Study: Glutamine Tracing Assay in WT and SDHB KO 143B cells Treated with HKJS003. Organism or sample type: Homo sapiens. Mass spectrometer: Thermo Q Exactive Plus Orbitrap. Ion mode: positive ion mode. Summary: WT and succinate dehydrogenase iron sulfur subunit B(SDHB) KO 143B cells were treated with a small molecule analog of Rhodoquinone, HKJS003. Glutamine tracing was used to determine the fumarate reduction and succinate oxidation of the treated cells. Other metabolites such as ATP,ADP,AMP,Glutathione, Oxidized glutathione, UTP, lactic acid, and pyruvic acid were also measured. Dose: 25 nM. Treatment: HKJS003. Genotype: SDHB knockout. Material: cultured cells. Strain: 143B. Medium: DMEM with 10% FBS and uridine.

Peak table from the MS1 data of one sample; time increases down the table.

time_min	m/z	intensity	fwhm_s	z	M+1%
2.34	193.134	7.5e4	28	-	-
2.34	564.359	5.9e4	7	-	-
2.34	353.048	4.8e4	7	-	-
2.36	180.102	3.7e5	9	-	-
2.36	468.309	3.2e5	10	1	25
2.36	274.274	2.4e5	12	-	-
2.36	120.081	2.2e5	12	-	-
2.36	476.307	1.2e5	9	-	-
2.36	491.361	1.1e5	7	-	-
2.36	372.310	8.2e4	7	-	-
2.36	146.118	8.1e4	9	-	-
2.36	906.259	7.0e4	64	-	-
2.36	287.081	5.9e4	7	-	-
2.36	787.666	5.3e4	17	-	-
2.36	377.326	4.9e4	147	-	-
2.38	226.180	3.8e5	9	-	-
2.38	244.191	2.6e5	9	-	-
2.38	298.274	2.5e5	13	1	23
2.38	280.264	1.3e5	10	-	-
2.38	815.695	1.1e5	26	-	-
2.38	286.274	9.6e4	13	-	-
2.38	198.185	4.6e4	7	-	-
2.38	802.666	3.3e4	9	-	-
2.41	432.280	1.6e5	10	-	-
2.41	190.090	7.4e4	7	-	-
2.43	388.254	2.2e5	9	-	-
2.43	240.232	1.8e5	9	-	-
2.43	164.074	1.7e5	9	-	-
2.43	316.285	9.1e4	10	-	-
2.43	138.091	6.8e4	17	-	-
2.46	344.228	3.2e5	7	-	-
2.46	246.243	1.3e5	10	-	-
2.46	272.258	1.2e5	13	-	-
2.46	188.144	1.1e5	15	-	-
2.46	254.248	7.3e4	10	-	-
2.46	245.186	6.3e4	7	-	-
2.46	908.258	5.7e4	61	-	-
2.46	336.311	5.6e4	120	-	-
2.46	313.176	5.1e4	19	-	-
2.46	190.032	4.6e4	38	-	-
2.48	219.113	3.0e5	9	1	15
2.48	202.086	2.2e5	9	-	-
2.48	265.130	5.4e4	9	-	-
2.48	236.060	4.1e4	130	-	-
2.48	117.066	3.6e4	67	-	-
2.48	147.055	3.5e4	48	-	-
2.48	740.557	3.5e4	9	-	-
2.48	191.130	3.1e4	15	-	-
2.50	300.202	3.4e5	6	-	-
2.50	302.305	3.0e5	12	1	15
2.50	283.175	1.9e5	6	-	-
2.50	184.061	1.5e5	6	-	-
2.50	284.197	1.3e5	13	-	-
2.50	137.060	4.3e4	12	-	-
2.50	232.191	3.6e4	28	-	-
2.50	234.185	3.4e4	13	-	-
2.53	239.139	4.2e5	12	1	15
2.53	196.097	2.5e5	7	-	-
2.53	194.081	2.5e5	6	-	-
2.53	573.238	1.7e5	6	-	-
2.53	256.176	1.5e5	6	-	-
2.53	261.069	1.2e5	4	-	-
2.53	186.113	1.1e5	12	-	-
2.53	231.170	1.0e5	7	-	-
2.53	238.107	8.3e4	4	-	-
2.53	222.112	6.7e4	6	-	-
2.53	136.076	6.2e4	10	-	-
2.53	185.201	4.6e4	20	-	-
2.53	163.123	3.9e4	7	-	-
2.53	202.108	3.8e4	22	-	-
2.53	218.212	3.5e4	9	-	-
2.55	133.086	5.7e4	18	-	-
2.55	286.238	4.2e4	138	-	-
2.58	292.108	6.6e4	10	-	-
2.58	515.170	5.9e4	10	-	-
2.58	118.082	5.8e4	63	-	-
2.58	155.118	4.0e4	141	-	-
2.58	228.123	3.6e4	12	-	-
2.58	212.085	2.8e4	37	-	-
2.60	95.061	3.7e5	96	-	-
2.60	198.007	1.0e5	143	-	-
2.60	105.045	9.0e4	54	-	-
2.60	89.060	4.6e4	39	-	-
2.60	122.085	3.6e4	9	-	-
2.60	241.180	3.2e4	38	-	-
2.60	114.055	2.8e4	28	-	-
2.63	126.055	2.7e4	58	-	-
2.63	139.988	2.6e4	29	-	-
2.65	223.123	8.8e4	15	-	-
2.65	210.113	3.3e4	79	-	-
2.65	115.070	3.2e4	32	-	-
2.65	105.063	2.8e4	69	-	-
2.68	119.090	3.7e5	163	-	-
2.68	186.059	6.3e4	28	-	-
2.68	798.540	3.7e4	29	-	-
2.70	183.092	4.6e4	13	-	-
2.70	185.129	3.6e4	26	-	-
2.70	87.056	2.0e4	7	-	-
2.72	192.138	1.3e5	54	-	-
2.72	163.112	3.0e4	79	-	-
